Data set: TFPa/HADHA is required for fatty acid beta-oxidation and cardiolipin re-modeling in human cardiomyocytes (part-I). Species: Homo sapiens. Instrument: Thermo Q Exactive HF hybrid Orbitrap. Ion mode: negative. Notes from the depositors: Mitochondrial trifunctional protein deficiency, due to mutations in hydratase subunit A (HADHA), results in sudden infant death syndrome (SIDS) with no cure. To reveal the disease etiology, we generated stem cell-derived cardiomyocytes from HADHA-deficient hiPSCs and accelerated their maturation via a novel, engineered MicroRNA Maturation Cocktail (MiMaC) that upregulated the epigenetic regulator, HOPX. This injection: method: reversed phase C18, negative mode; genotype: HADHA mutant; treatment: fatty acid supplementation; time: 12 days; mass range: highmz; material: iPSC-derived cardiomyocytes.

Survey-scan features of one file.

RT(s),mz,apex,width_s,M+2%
226,1333.682,3.2e4,4,-
226,1549.963,2.9e4,3,-
226,1536.953,2.9e4,2,-
226,1609.926,2.9e4,4,-
226,1656.433,2.7e4,4,-
226,1231.162,2.6e4,3,-
227,1232.651,8.7e4,4,-
227,1843.509,2.8e4,3,-
227,1331.683,6.2e4,4,-
227,1252.640,6.1e4,1,-
227,1645.431,3.9e4,4,-
227,1225.172,3.3e4,3,-
227,1217.648,3.1e4,4,-
227,1384.705,2.9e4,4,-
227,1254.645,2.8e4,4,-
227,1693.081,2.7e4,2,-
227,1619.925,2.7e4,1,-
227,1235.172,2.6e4,3,-
227,1292.672,6.2e4,4,-
227,1998.241,5.5e4,4,-
227,1586.468,5.1e4,4,-
227,1244.669,3.4e4,2,-
227,1608.440,3.0e4,1,-
227,1313.649,3.0e4,2,-
227,1269.622,2.5e4,2,-
227,1646.937,2.4e4,1,-
227,1267.623,2.3e4,1,-
228,1338.700,4.9e4,4,-
228,1296.643,2.4e4,1,-
228,1668.436,2.3e4,1,-
228,1353.667,2.2e4,1,-
229,1251.725,2.7e4,2,-
230,1259.727,6.7e4,3,34
230,1492.013,5.6e4,2,46
230,1464.067,2.5e4,2,44
231,1564.010,1.7e5,2,-
231,1514.083,1.1e5,2,46
231,1665.046,6.6e4,2,-
231,1638.021,5.3e4,2,-
231,1578.013,3.8e4,2,-
231,1688.049,3.4e4,2,-
231,1948.228,2.4e4,2,-
231,1692.052,2.2e4,2,-
231,1996.231,2.2e4,2,61
231,1974.244,2.5e4,2,72
231,1713.002,2.3e4,3,-
231,1628.028,1.8e5,2,-
231,1640.042,1.6e5,3,-
231,1650.007,8.4e4,2,-
231,1696.032,7.8e4,2,75
231,1664.042,7.4e4,2,-
231,1699.006,6.1e4,3,-
231,1671.984,5.5e4,3,-
231,1636.007,4.8e4,2,-
231,1722.034,3.3e4,3,-
231,1408.922,3.0e4,2,61
231,1718.010,3.0e4,2,-
231,1778.040,2.6e4,2,38
232,1678.043,1.2e5,2,-
232,1734.982,2.3e4,3,-
233,1313.751,5.0e4,3,39
233,1541.011,2.6e4,3,-
233,1540.007,3.3e4,3,-
234,1490.083,2.7e4,2,42
234,1211.683,2.6e4,3,59
234,1685.979,2.5e4,3,-
234,1648.030,1.2e5,2,60
234,1518.028,9.5e4,2,50
234,1623.982,8.6e4,3,94
234,1926.243,7.9e4,2,63
234,1948.225,5.8e4,2,91
234,1672.027,5.2e4,3,-
234,1384.920,4.8e4,2,61
234,1675.000,3.8e4,7,-
234,1221.709,3.1e4,3,-
234,1670.003,3.0e4,3,-
234,1203.738,2.9e4,3,36
234,1588.008,7.5e4,4,-
234,1579.022,7.1e4,2,-
234,1235.725,1.3e5,3,26
234,1602.008,1.2e5,3,-
234,1643.030,4.1e4,2,-
234,1601.002,4.1e4,2,-
234,1663.995,3.3e4,2,-
234,1529.008,2.8e4,2,39
234,1724.023,2.6e4,3,-
234,1634.011,2.5e4,2,-
234,1479.989,2.5e4,5,-
234,1543.808,2.4e4,1,46
234,1295.862,2.3e4,2,45
235,1612.005,2.6e4,4,-
235,1731.049,2.6e4,2,-
235,1730.054,3.1e4,3,-
235,1702.043,9.8e4,3,-
235,1407.007,4.2e4,2,43
236,1253.753,1.1e5,3,32
236,1676.024,9.1e4,2,-
236,1223.727,7.0e4,3,28
236,1734.026,4.2e4,2,-
236,1709.978,3.3e4,3,-
236,1283.747,3.1e4,2,34
236,1686.998,2.2e4,2,-
236,1788.042,6.9e4,2,54
236,1405.840,3.7e4,4,22
237,1401.813,3.0e4,6,-
237,1576.004,2.3e4,2,-
237,1604.024,1.5e5,5,-
237,1688.009,1.4e5,3,-
237,1572.063,1.0e5,5,-
237,1760.005,7.9e4,3,56
237,1493.006,7.4e4,2,39
237,1795.982,6.2e4,3,106
237,1736.008,4.8e4,4,-
237,1726.041,4.4e4,4,-
237,1902.031,4.3e4,3,64
237,1613.989,3.5e4,2,-
237,1897.014,3.3e4,3,19
237,1842.008,3.0e4,4,75
237,1857.968,2.4e4,3,60
237,1771.976,2.4e4,3,-
238,1753.983,3.7e4,3,84
238,1752.053,3.4e4,3,-
238,1814.017,7.4e4,3,69
238,1715.761,4.4e4,2,-
238,1835.991,4.0e4,3,66
238,1807.010,3.9e4,3,-
238,1718.267,2.5e4,3,-
238,1551.994,1.4e5,2,47
238,1716.317,5.6e4,2,67
238,1610.043,3.7e4,7,-
238,1896.018,2.7e4,3,-
238,1817.015,2.7e4,2,-
239,1465.989,2.5e4,3,52
239,1574.069,4.5e4,2,50
239,1470.925,3.5e4,2,41
239,1448.942,3.3e4,2,-
239,1584.032,3.1e4,4,-
239,1612.987,2.9e4,3,-
239,1714.023,2.0e5,3,-
239,1679.044,6.7e4,6,-
239,1663.002,6.1e4,2,80
239,1824.015,4.5e4,4,65
239,1840.025,3.8e4,2,-
239,1787.024,3.5e4,2,-
239,1492.007,2.4e4,2,-
240,1641.022,1.9e5,2,-
240,1607.046,1.7e5,7,37
240,1403.830,1.4e5,3,40
240,1578.009,9.6e4,2,-
240,1846.041,9.4e4,2,60
240,1224.765,3.1e4,1,-
240,1402.817,2.9e4,7,-
240,1229.753,5.1e4,2,-
240,1639.003,4.6e4,5,-
240,1496.941,2.9e4,2,-
240,1474.958,2.8e4,2,-
240,1756.094,1.2e5,3,56
240,1873.060,1.2e5,4,-
240,1813.041,4.8e4,2,-
240,1585.038,2.9e4,6,-
240,1859.042,2.8e4,4,-
240,1754.059,2.3e4,2,-
241,1728.056,1.0e5,4,-
241,1600.087,7.4e4,4,40
241,1223.744,7.0e4,2,48
241,1867.044,7.0e4,3,40
241,1611.048,3.0e4,2,-
241,1768.363,1.1e5,3,75
241,1209.726,8.8e4,3,57
241,1687.092,8.0e4,3,-
241,1806.029,4.2e4,3,-
241,1816.043,2.7e4,2,-
241,1769.310,1.1e5,3,-
241,1768.302,9.6e4,3,-
241,1767.701,5.4e4,3,-
241,1555.011,5.2e4,6,-
241,1768.445,4.4e4,3,-
241,1705.800,2.9e4,2,-
241,1625.083,2.2e4,3,-
241,1249.780,2.2e4,3,-
242,1872.057,1.3e5,4,-
242,1729.060,1.1e5,4,-
242,1767.785,1.1e5,3,55
242,1542.024,8.0e4,3,-
242,1866.040,6.6e4,4,-
242,1683.346,3.9e4,1,-
242,1769.846,3.2e4,2,-
242,1688.096,2.6e4,2,-
242,1768.532,2.6e4,2,-
242,1889.028,2.3e4,4,-
242,1760.117,2.2e4,2,-
242,1711.097,1.1e5,3,-
242,1808.033,4.2e4,4,-
242,1875.057,3.8e4,4,-
242,1858.041,3.1e4,2,-
242,1810.047,3.1e4,3,-
243,1812.042,3.9e4,4,-
243,1518.025,7.6e4,4,64
243,1851.039,2.8e4,5,-
243,1814.041,2.6e4,2,-
243,1640.084,1.5e5,2,50
243,1508.055,1.5e5,2,46
243,1715.034,1.3e5,2,-
243,1584.086,7.0e4,3,-
243,1816.070,6.9e4,2,59
243,1616.021,4.6e4,2,-
243,1586.036,3.6e4,4,-
243,1532.046,3.6e4,2,-
243,1626.062,3.3e4,2,73
243,1766.058,1.6e5,4,-
243,1483.051,1.5e5,3,44
243,1660.084,1.2e5,3,27
243,1665.018,1.0e5,4,-
243,1472.071,8.1e4,2,40
243,1408.096,6.3e4,2,51
243,1737.015,5.0e4,2,-
243,1457.031,4.8e4,3,38
243,1496.072,4.2e4,2,43
243,1394.078,3.6e4,2,36
243,1686.992,3.2e4,4,-
243,1407.019,2.8e4,2,-
243,1476.075,2.7e4,2,-
243,1850.058,2.4e4,3,-
244,1505.033,6.8e4,2,54
244,1585.083,4.5e4,2,-
244,1433.035,9.3e4,2,57
244,1569.034,7.7e4,3,-
244,1616.070,6.4e4,1,-
244,1592.026,5.3e4,3,-
244,1455.016,4.4e4,2,-
244,1614.997,3.5e4,4,-
244,1486.064,2.6e4,2,-
244,1759.128,2.3e4,2,-
245,1619.038,1.8e5,7,-
245,1691.035,1.0e5,4,-
245,1641.018,8.6e4,3,-
245,1672.071,4.2e4,3,-
245,1698.082,2.7e4,3,-
245,1589.996,2.6e4,3,-
245,1723.081,7.8e4,6,-
245,1580.033,5.9e4,3,-
245,1714.021,5.4e4,4,-
245,1588.055,3.3e4,3,-
245,1603.011,2.6e4,4,-
245,1539.995,2.2e4,3,-
245,1561.033,7.1e4,2,47
245,1662.995,4.5e4,3,-
245,1587.047,3.9e4,4,-
245,1652.025,3.7e4,4,-
245,1629.032,3.6e4,8,-
245,1824.049,2.7e4,3,65
245,1676.029,2.2e4,3,-
245,1763.035,2.2e4,7,-
246,1713.015,5.0e4,4,-
246,1276.800,4.9e4,3,13
246,1585.034,3.6e4,2,-
246,1529.004,2.4e4,3,-
246,1612.067,2.3e4,4,-
246,1275.797,6.9e4,3,-
246,1277.735,6.9e4,2,-
246,1616.014,2.7e4,3,-
246,1217.714,2.6e4,2,34
247,1279.737,3.6e4,3,45
248,1243.754,7.2e4,3,28
248,1303.775,3.7e4,3,31
248,1460.040,2.5e4,3,-
248,1584.081,1.3e5,3,-
248,1659.081,8.5e4,3,-
248,1708.092,8.3e4,2,-
248,1485.069,6.8e4,3,-
248,1509.068,6.4e4,3,41
248,1734.111,3.7e4,2,49
248,1534.068,3.4e4,4,-
248,1666.086,3.2e4,2,-
248,1556.032,3.0e4,5,-
248,1482.025,2.4e4,3,-
248,1464.113,2.2e4,2,-
249,1561.095,1.8e5,2,21
249,1498.088,1.3e5,2,42
249,1610.099,1.1e5,2,45
249,1684.092,8.9e4,3,48
249,1622.092,8.8e4,2,54
249,1608.052,7.7e4,3,-
249,1648.110,6.9e4,2,47
249,1459.054,5.5e4,3,-
249,1544.033,5.2e4,2,-
249,1507.040,4.9e4,3,-
249,1557.043,4.9e4,4,-
249,1496.046,4.9e4,2,-
249,1597.082,4.4e4,2,-
249,1531.042,4.2e4,5,-
249,1436.082,2.8e4,2,-
249,1642.093,4.3e4,2,-
249,1560.089,1.9e5,2,-
249,1448.067,1.5e5,2,-
249,1460.132,1.0e5,2,55
249,1446.057,7.6e4,2,-
249,1609.065,7.3e4,3,-
249,1570.059,7.1e4,2,-
249,1450.081,5.4e4,2,10
249,1494.026,4.6e4,3,-
249,1487.086,3.3e4,4,-
249,1587.048,3.2e4,2,-
249,1481.031,2.6e4,4,-
249,1529.101,2.6e4,2,-
249,1449.074,1.2e5,2,-
249,1437.073,9.1e4,2,49
249,1588.051,3.7e4,3,43
249,1506.036,2.8e4,3,-
249,1606.102,2.5e4,1,-
250,1475.028,4.0e4,2,43
250,1424.053,2.9e4,2,-
250,1241.775,5.7e4,3,-
250,1537.023,5.6e4,2,-
250,1425.013,4.3e4,2,35
250,1467.062,4.3e4,2,50
250,1423.049,3.2e4,2,-
250,1489.033,3.0e4,2,62
250,1414.022,2.7e4,2,49
250,1505.047,2.7e4,1,-
250,1473.079,2.4e4,3,-
250,1472.075,2.2e4,2,-
251,1563.046,6.0e4,2,51
251,1880.290,5.7e4,4,70
251,1857.240,4.8e4,2,55
251,1447.816,2.6e4,3,-
251,1939.251,2.5e4,3,-
251,1387.794,5.8e4,3,-
252,1451.031,3.9e4,2,47
252,1223.694,2.3e4,2,-
252,1272.850,2.2e4,4,-
252,1247.724,1.9e5,3,30
252,1634.075,1.6e5,6,-
252,1201.718,1.5e5,3,39
252,1772.107,1.5e5,2,56
252,1237.697,1.4e5,3,61
252,1658.075,1.3e5,3,-
252,1520.043,8.9e4,3,-
252,1343.744,8.8e4,3,28
252,1618.082,8.7e4,2,-
252,1907.252,8.7e4,3,75
252,1283.722,6.6e4,3,30
252,1386.937,6.6e4,3,57
252,1329.727,6.4e4,3,27
252,1533.040,6.4e4,3,61
252,1596.077,6.2e4,3,-
252,1581.035,5.8e4,4,-
252,1758.100,5.7e4,3,62
252,1542.049,5.3e4,3,93
252,1544.872,5.0e4,3,-
252,1577.984,4.8e4,2,-
252,1989.253,4.7e4,3,77
252,1388.797,4.6e4,3,-
252,1794.090,4.4e4,2,106
252,1781.091,4.2e4,2,63
252,1265.713,4.1e4,3,-
252,1621.086,3.8e4,4,-
252,1781.598,3.5e4,2,-
252,1628.006,3.5e4,4,-
252,1221.749,3.4e4,4,-
252,1764.070,3.3e4,3,66
252,1770.612,3.0e4,2,-
252,1297.876,2.9e4,3,52
252,1968.268,2.7e4,3,-
252,1641.079,2.7e4,3,-
252,1603.009,2.6e4,3,-
252,1712.122,2.5e4,4,-
252,1933.268,2.4e4,4,63
252,1420.074,2.3e4,3,56
252,1698.079,2.3e4,4,-
253,1976.257,1.9e5,3,89
253,1501.048,1.8e5,3,-
253,1583.052,1.6e5,3,-
253,1559.054,1.5e5,3,-
253,1622.091,7.7e4,3,-
253,1568.053,7.0e4,3,-
253,1653.063,6.3e4,3,-
253,1642.085,4.9e4,3,-
253,1965.260,4.9e4,3,86
253,1548.312,4.5e4,3,43
253,1952.260,3.9e4,2,-
253,1634.510,3.7e4,2,-
253,1975.253,3.6e4,3,-
253,1449.052,3.4e4,2,-
253,1998.242,3.1e4,2,-
253,1679.072,2.6e4,6,-
253,1976.759,2.6e4,2,42
253,1568.506,2.3e4,2,-
253,1965.768,2.7e4,2,-
253,1589.490,2.4e4,2,-
253,1928.268,2.2e4,3,-
253,1547.840,4.1e4,2,-
253,1546.876,2.8e4,3,-
253,1627.018,2.5e4,5,-
253,1476.100,6.7e4,3,-
253,1625.110,6.5e4,3,-
253,1567.504,2.2e4,2,-
254,1474.087,1.6e5,3,-
254,1624.105,7.7e4,3,-
254,1561.064,7.2e4,3,-
